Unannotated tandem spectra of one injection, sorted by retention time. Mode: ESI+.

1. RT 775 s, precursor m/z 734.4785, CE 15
strong (>30%): 147.0982 158.9678 177.1129 180.1058 257.1363 410.2241 450.9364 495.9625 498.2753 525.8151 536.5542 564.6729 571.8353 605.7264 607.1280 656.9167 681.4166 703.9354

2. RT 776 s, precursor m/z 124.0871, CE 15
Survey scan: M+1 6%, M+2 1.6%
strong (>30%): 53.0223 64.8875 70.0610 72.1066 83.1079 93.0513 100.8495 101.9033 102.0954 103.0338 106.1270 108.8631 109.1001 111.9954 116.9067 118.1505 124.0867 124.0908

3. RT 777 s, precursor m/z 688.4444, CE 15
strong (>30%): 154.9093 216.1345 301.8592 329.1913 433.2727 461.9401 471.7959 493.9691 500.8025 543.6715 547.8455 563.7174 570.5970 615.6347 632.1533 657.8944 663.0354 666.4176

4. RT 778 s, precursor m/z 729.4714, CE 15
strong (>30%): 242.9265 243.1184 318.1133 403.2712 431.2870 437.2459 438.2638 501.9184 566.7405 586.7001 593.3409 599.6129 617.8961 675.8876 680.2234 697.0797 710.4366 715.1249

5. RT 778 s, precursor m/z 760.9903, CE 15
strong (>30%): 184.0717 227.1248 394.2468 423.7646 476.2815 490.2990 519.2708 540.8182 585.3687 587.7467 599.3649 666.9293 673.8221 675.9191 685.1888 729.4509 736.0532 741.7586

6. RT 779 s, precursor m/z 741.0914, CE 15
strong (>30%): 253.1499 364.2329 432.4617 497.7149 530.5153 569.8488 571.0168 593.8254 600.5321 622.0014 646.8958 650.3890 671.6799 681.3852 707.4134 709.0481 720.6965 734.3051

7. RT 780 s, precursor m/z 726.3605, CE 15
strong (>30%): 395.2485 405.9259 470.2791 499.1067 518.3282 519.3099 530.8324 532.6690 562.3257 612.1039 644.8828 658.6559 666.4446 671.0111 694.5446 703.0229 710.8212 721.8954

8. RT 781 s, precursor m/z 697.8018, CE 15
strong (>30%): 255.1542 329.1892 338.2856 359.2187 467.2678 521.3061 548.0042 589.6313 593.3171 611.3287 617.5958 625.8826 640.1509 651.9088 657.9645 667.0367 676.7430 696.2625

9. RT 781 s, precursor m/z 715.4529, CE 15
strong (>30%): 72.0111 165.1222 175.0970 412.9986 435.2804 460.7793 488.3179 529.3333 543.7067 556.3369 599.6335 621.3799 645.0797 657.0654 662.2308 674.6108 680.4152 682.8275

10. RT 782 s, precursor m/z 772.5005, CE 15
strong (>30%): 406.2699 460.7837 473.0415 502.3239 534.6146 555.3953 556.3237 601.8811 680.4299 702.9562 703.8549 723.6133 729.4595 741.3754 743.9833 748.1333 762.8081 767.4698

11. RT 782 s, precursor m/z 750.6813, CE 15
strong (>30%): 205.1435 397.2289 401.9083 446.2568 506.3002 516.0605 577.3574 608.8608 609.3790 625.6125 657.9185 658.9224 660.7471 661.4044 685.4264 692.4065 696.9317 734.1419

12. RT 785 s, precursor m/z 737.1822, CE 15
strong (>30%): 319.8875 366.7010 440.0637 464.9571 472.0578 477.3071 479.0387 496.8181 499.3070 600.0048 604.8854 624.1340 627.5784 663.4122 708.4428 724.4398 725.2953 734.8365

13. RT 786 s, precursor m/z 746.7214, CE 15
strong (>30%): 89.0595 345.2032 442.9340 497.0891 519.5585 570.3469 606.3682 607.1149 613.5151 617.3365 637.3258 650.3948 651.6016 658.4200 704.0265 709.6798 725.4612 744.1239

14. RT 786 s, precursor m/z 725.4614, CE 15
strong (>30%): 332.8135 418.2517 441.2840 480.9526 521.5856 542.3681 577.3832 592.0558 598.0341 625.3742 637.4097 680.4369 682.4330 693.4414 704.1681 710.9465 714.1083 716.0428

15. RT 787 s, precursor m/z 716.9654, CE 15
strong (>30%): 67.0158 89.0592 440.0001 480.6553 490.7964 496.9653 506.1077 544.9987 553.3309 562.8504 583.3751 595.6102 611.3943 616.7087 630.7330 655.7415 694.9035 709.4580

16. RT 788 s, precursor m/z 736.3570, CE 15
strong (>30%): 360.2453 414.4968 454.4877 546.0075 556.0978 602.5279 609.8785 613.3701 654.6592 666.4174 681.7640 704.3149 713.7816 720.2422 723.8950 727.8243 731.2004 731.9034

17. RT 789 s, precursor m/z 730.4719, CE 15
strong (>30%): 101.0578 273.8235 464.9686 490.2957 498.0419 548.3306 559.3663 560.1163 564.6717 583.6918 587.0281 654.2362 715.3007 718.7792 723.4543 725.4536 725.6721 725.8901

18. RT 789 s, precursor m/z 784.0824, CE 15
strong (>30%): 184.0735 457.2722 500.9638 614.6921 619.7957 619.8659 628.0435 689.9348 691.0837 693.9514 694.7374 713.4277 730.2290 735.1819 765.4729 772.9672 777.2638 781.6053

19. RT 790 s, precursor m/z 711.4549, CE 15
strong (>30%): 472.2860 519.3061 523.9937 535.3256 556.3386 585.6958 619.0802 625.7241 635.0414 638.9016 650.8948 660.1467 666.4161 682.0576 685.0275 694.4382 702.7880 711.4460

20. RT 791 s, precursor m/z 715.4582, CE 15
strong (>30%): 330.7078 469.2910 493.5509 523.3085 535.5512 554.8294 591.5705 593.7032 601.7072 622.7154 636.3602 638.3834 698.9717 703.2440 703.4547 705.7869 707.5671 707.6552

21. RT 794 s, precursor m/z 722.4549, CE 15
strong (>30%): 103.0751 421.7491 468.2822 523.0684 538.7090 562.1611 577.8456 592.9590 643.4351 661.7585 668.2175 685.4425 690.4360 705.1659 710.9409 711.4374 713.5948 718.4372

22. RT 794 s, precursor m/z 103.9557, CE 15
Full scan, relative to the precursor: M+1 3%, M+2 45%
strong (>30%): 101.9804

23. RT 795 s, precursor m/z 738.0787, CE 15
strong (>30%): 219.7968 248.8213 478.2895 479.2966 501.8157 522.3115 545.1454 591.3674 618.9798 622.5021 631.2087 644.3961 663.6763 687.4268 705.7812 720.3854 724.6692 733.4694

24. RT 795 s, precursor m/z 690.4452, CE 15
strong (>30%): 428.8548 475.2886 522.4789 524.9847 531.0967 533.3395 536.5198 540.6666 546.1465 568.0317 574.8477 578.6761 667.2373 677.9167 678.4677 679.4257 681.9344 685.1019

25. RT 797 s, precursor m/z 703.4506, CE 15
strong (>30%): 244.1668 466.8870 523.0381 601.3642 619.2164 622.5682 657.9075 663.1649 668.9872 677.5153 679.1202 682.0485 686.7736 687.7476 688.0386 691.0046 698.7244 700.6751

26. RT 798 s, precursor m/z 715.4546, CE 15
strong (>30%): 497.0583 538.6699 584.9069 663.8513 667.6982 667.7539 669.7927 675.2163 690.0984 694.9827 696.5757 703.7662 705.9554 708.3790 708.9899 709.9266 710.9891 713.9419

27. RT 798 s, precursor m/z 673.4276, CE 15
strong (>30%): 424.9228 521.3309 522.6813 590.2473 606.5515 607.3731 629.6888 644.4143 659.3908 662.2447 664.0486 664.4207 666.0333 666.9287 668.4108 668.9124 670.8708 673.4236

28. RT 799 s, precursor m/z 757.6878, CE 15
strong (>30%): 184.0710 554.8401 584.8625 688.9507 704.0202 717.3312 732.9565 736.4921 740.0109 740.9594 741.2866 745.5936 750.2385 750.8575 751.4604 751.9075 752.2640 757.6912

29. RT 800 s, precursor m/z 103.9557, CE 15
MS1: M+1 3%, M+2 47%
strong (>30%): 50.0802 53.9228 55.0831 58.9555 67.0352 69.9992 71.0507 74.9152 81.9207 84.9229 84.9894 86.9632 97.9815 100.1175 100.9986
medium (5-30%): 52.9979 54.9908 70.0531

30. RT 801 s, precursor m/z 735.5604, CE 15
strong (>30%): 242.9258 258.8956 407.2436 440.4712 544.7388 587.3749 598.7720 691.7706 701.9412 706.4614 719.5898 721.3281 722.4612 723.2845 724.8905 729.3447 729.7352 730.8873

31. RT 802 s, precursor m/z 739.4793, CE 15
strong (>30%): 596.8395 671.1859 697.6057 698.7821 705.3987 709.0225 716.4479 716.6473 718.9456 720.4427 721.7905 722.7163 725.0642 725.7189 728.2980 733.0818 734.0093 737.9689

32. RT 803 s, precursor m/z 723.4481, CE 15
strong (>30%): 521.5998 653.7563 668.9310 698.0749 703.0800 705.6572 709.7021 710.3371 711.0807 713.3036 716.4890 717.3349 717.4470 719.2104 719.3388 719.6116 720.0063 723.4506

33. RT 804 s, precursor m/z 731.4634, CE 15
strong (>30%): 122.9261 242.9274 632.8962 649.2747 694.1734 697.7792 719.2764 722.3307 723.8111 723.8774 725.6705 725.9249 729.8738 731.4570
medium (5-30%): 632.9429 693.7241 707.5297 723.4537

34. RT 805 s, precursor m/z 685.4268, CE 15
strong (>30%): 89.0598 487.8750 609.4705 642.0391 670.5734 676.5591 678.4238 680.2081 680.2483 685.4225
medium (5-30%): 257.1336 607.3578 638.3821 679.9849 680.5103 680.6149 681.4343 685.4364

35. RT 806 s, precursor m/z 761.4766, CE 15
strong (>30%): 89.0601 184.0736 761.4660 761.4845
medium (5-30%): 133.0847 213.1107 512.8036 581.3520 620.7497 709.4280 719.9956 720.4479 749.7661 750.9684 753.6622 756.1193 756.5728 758.6810

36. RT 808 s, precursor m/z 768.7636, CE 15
strong (>30%): 89.0590 89.0621 90.9779 133.0870 180.1062 184.0735 199.0942 226.9502 428.8544 439.2762 488.4953 629.5447 675.9160 683.7581 711.3502 724.1078 730.4536 758.4728

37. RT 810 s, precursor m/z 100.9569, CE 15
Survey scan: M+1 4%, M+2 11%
strong (>30%): 68.8088 82.1939
medium (5-30%): 50.4356 58.3784 67.9560 69.9032 75.4080 76.8899

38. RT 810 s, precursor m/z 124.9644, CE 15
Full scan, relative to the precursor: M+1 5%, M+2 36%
strong (>30%): 60.1492 65.5416 65.5723 84.9600 85.9613 92.0897

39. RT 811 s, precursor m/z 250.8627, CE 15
strong (>30%): 173.8751
medium (5-30%): 129.0387 179.1333
weak (<5%): 84.0440 98.9748 118.9223 124.8997 127.8837 139.8651 141.8722 148.9110 169.0601 173.9297 176.8940 191.8248 194.8656 196.1266 227.9443

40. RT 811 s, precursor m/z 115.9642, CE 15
strong (>30%): 79.4784 99.4647 107.9426

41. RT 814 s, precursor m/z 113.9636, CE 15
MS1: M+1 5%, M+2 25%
strong (>30%): 50.0593 56.9352 57.0880 58.9112 61.9566 65.9249 69.0089 78.0199 78.8755 85.0133 88.9399
medium (5-30%): 56.0406 57.9932 76.0948 94.9995 102.9854 106.0953 111.9900

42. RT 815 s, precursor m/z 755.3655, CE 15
strong (>30%): 60.9933 84.0436 129.1017 184.0704 336.1618 393.1808 563.7576 565.0139 619.2453 625.9915 674.3552 678.3585 694.4763 706.6105 708.8438 710.3537 717.8623 751.0131

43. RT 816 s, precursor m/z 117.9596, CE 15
strong (>30%): 102.8719 110.5329 110.5627 114.0893

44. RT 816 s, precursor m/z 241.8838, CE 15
strong (>30%): 72.9843 83.9668 85.9485 87.9602 116.9247 137.8782 141.8722 158.9347 160.9902 161.0934 172.8613 192.8780 216.8328
medium (5-30%): 86.9521 100.9882 111.9589 144.9081 172.1586

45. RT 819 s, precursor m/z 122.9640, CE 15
strong (>30%): 85.3014
medium (5-30%): 116.0809

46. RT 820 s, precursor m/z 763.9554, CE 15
strong (>30%): 77.9331 86.0970 145.8143 294.0935 328.1248 336.0329 342.7581 408.4321 513.1040 545.4489 571.1924 577.3541 602.2998 627.6618 632.9803 638.6922 683.5461 720.1068

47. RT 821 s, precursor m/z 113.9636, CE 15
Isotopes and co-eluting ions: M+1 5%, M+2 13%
strong (>30%): 87.9587 104.1131
medium (5-30%): 50.0260 50.9072 53.9140 71.0686 72.1005 81.0854 94.9656 98.0074 106.1292 108.0357

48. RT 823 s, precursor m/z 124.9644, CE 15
strong (>30%): 108.9610

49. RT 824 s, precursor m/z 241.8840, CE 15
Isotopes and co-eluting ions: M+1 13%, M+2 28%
strong (>30%): 111.9759 113.9656 114.9478 135.8692 138.8788 140.8695 151.9232 163.0578 163.9224 184.8648 184.8903 190.8767 198.0627 200.9285 210.9041
medium (5-30%): 112.9558 201.8630 218.0775

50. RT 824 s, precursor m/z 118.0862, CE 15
strong (>30%): 89.0590 94.9011

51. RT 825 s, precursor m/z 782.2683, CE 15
strong (>30%): 170.0404 177.1039 313.6979 337.2654 418.7202 469.2411 490.1738 494.2310 517.0634 544.2115 582.7592 593.6129 620.6059 637.2845 646.4853 647.6758 705.2435 735.8511

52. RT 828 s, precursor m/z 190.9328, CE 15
strong (>30%): 70.0198
medium (5-30%): 72.9361 93.0191 107.0500 109.8997 132.9088 134.0571 135.0443 141.9044 189.1384
weak (<5%): 91.0192 107.9076 109.9064 132.9020 136.1392 172.8630

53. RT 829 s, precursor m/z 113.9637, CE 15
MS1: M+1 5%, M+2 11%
strong (>30%): 52.9899 70.0842 73.9810 76.0080 93.9005
medium (5-30%): 53.9174 55.9108 67.9247 74.0637 87.9052 95.0594 107.9244 110.8686 112.0984

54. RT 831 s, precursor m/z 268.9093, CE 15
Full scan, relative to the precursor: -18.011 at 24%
strong (>30%): 128.8936 131.9263 132.9039 140.8739 141.8794 149.9853 153.9477 155.8587 157.8910 167.8768 167.9368 168.9079 177.8747 184.8589 184.9117 198.9339 211.8885 229.8786

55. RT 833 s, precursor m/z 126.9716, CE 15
strong (>30%): 122.8672

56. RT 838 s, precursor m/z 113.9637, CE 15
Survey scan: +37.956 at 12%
strong (>30%): 51.0780 65.8963 77.0059 97.1169 100.8807 102.0710 108.1141

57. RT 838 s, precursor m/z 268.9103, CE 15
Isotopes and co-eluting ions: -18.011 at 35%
strong (>30%): 70.9425 130.9096 132.9044 139.8647 140.8744 144.8685 148.9254 155.8588 156.8894 161.8823 166.9339 170.8679 176.9023 186.8762 209.8742 210.8784 240.8398 266.2918

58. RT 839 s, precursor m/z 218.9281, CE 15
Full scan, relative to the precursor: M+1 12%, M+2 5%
strong (>30%): 66.0436 69.8995 73.9607 95.9513 117.0579 120.9560 126.9144 132.9073 133.9120 136.1698 139.1081 154.9092 168.9296 170.0946 173.9327 197.9219 214.8286 217.0867

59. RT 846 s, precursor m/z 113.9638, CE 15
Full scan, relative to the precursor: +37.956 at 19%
strong (>30%): 57.0782 58.9175 76.9373 78.0390 83.0053 100.0711 103.0868 107.8538 110.9550 111.9690

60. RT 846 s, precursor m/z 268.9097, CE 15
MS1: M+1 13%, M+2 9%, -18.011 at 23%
strong (>30%): 77.9496 148.9217 173.0921 182.9337 186.9008 192.8701 198.9323 210.8833 212.8685
medium (5-30%): 120.9537 134.8936 155.8574 156.9776 166.9370 167.9154 196.8734 211.8887 229.8916

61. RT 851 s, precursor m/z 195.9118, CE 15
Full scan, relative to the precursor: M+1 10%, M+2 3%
strong (>30%): 117.9359 120.9521 169.9464 172.0405 179.0974
medium (5-30%): 72.9355 73.9386 114.9348 124.9034 163.9713

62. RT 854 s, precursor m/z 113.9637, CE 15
strong (>30%): 68.0191 78.9193 85.0183 107.0036 113.9622

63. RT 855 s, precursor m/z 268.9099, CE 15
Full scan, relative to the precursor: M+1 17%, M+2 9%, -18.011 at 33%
strong (>30%): 131.0899 210.8841
medium (5-30%): 111.8789 111.9006 126.8995 130.9094 132.9049 155.8604 156.8911 166.9317 167.9212 191.0674 207.8583 209.8761 220.8273 228.8963 236.8544 264.8008

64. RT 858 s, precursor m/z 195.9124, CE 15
strong (>30%): 113.9642 114.8844 114.9326 120.9535 126.9383 162.8247 173.0786 173.8723
medium (5-30%): 72.9357 89.8955 100.9081 116.9256 117.9388 119.1409 136.9337 169.1786 178.0878 190.8722

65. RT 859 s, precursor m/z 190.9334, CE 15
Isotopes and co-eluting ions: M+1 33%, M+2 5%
strong (>30%): 72.9375 132.9052 134.8912 148.9027
medium (5-30%): 90.9374 107.9654 134.9002 143.8582 150.9123 150.9176 185.8917

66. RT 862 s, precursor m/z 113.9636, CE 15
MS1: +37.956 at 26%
strong (>30%): 51.3685 64.7417 64.9263 66.7740 90.5769 101.4120 101.6490 102.6637 102.8144
medium (5-30%): 53.2248 56.3033 58.1622 62.6989 70.8226 84.3302 85.0580 90.0763 99.6402

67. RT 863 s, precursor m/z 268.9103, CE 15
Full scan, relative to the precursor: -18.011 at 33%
strong (>30%): 90.9620 97.9686 111.8930 127.0744 136.0857 138.8248 159.8608 166.9298 167.9184 180.9047 184.8592 190.8771 198.1373 202.8769 210.8843 213.8914 214.8162 242.2922

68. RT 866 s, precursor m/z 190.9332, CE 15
strong (>30%): 77.0616 91.0522 107.0504 132.9047 136.1395 141.9816 145.8726 150.9133 161.1318 162.9375 178.8265 183.2182
medium (5-30%): 72.9365 105.0715 106.8454 132.9000 160.0583 188.8017

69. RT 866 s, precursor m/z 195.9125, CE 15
strong (>30%): 81.9524 89.9404 113.9657 115.9387 118.9235 119.8697 120.9532 136.8798 139.8879 139.9615

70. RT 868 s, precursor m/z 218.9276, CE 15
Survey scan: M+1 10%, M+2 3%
strong (>30%): 55.9331 67.9938 71.9537 95.9872 118.9218 128.0609 131.9196 132.9023 136.9313 138.9156 144.0803 145.9118 149.9285 151.9256 160.8872 167.9161 177.0452 186.9212

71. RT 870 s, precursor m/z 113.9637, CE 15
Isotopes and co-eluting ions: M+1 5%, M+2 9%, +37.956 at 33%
strong (>30%): 62.4799 64.6534 66.2185 82.1612 83.4393 88.3792 91.6486 92.6878 98.4349 100.0267 103.8796 109.0523

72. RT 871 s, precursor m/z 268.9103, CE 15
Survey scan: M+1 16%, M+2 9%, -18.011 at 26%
strong (>30%): 177.9010 192.8715 210.8814
medium (5-30%): 55.9178 64.9787 112.9007 128.8692 132.9043 141.0092 155.8682 156.8906 167.8757 175.8835 189.8713 209.8891 211.8186 212.8698 229.8965

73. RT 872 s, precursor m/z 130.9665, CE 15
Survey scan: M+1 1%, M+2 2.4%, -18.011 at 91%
strong (>30%): 113.9650

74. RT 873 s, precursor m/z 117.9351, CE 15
strong (>30%): 105.5760

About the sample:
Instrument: Waters SYNAPT G2-S
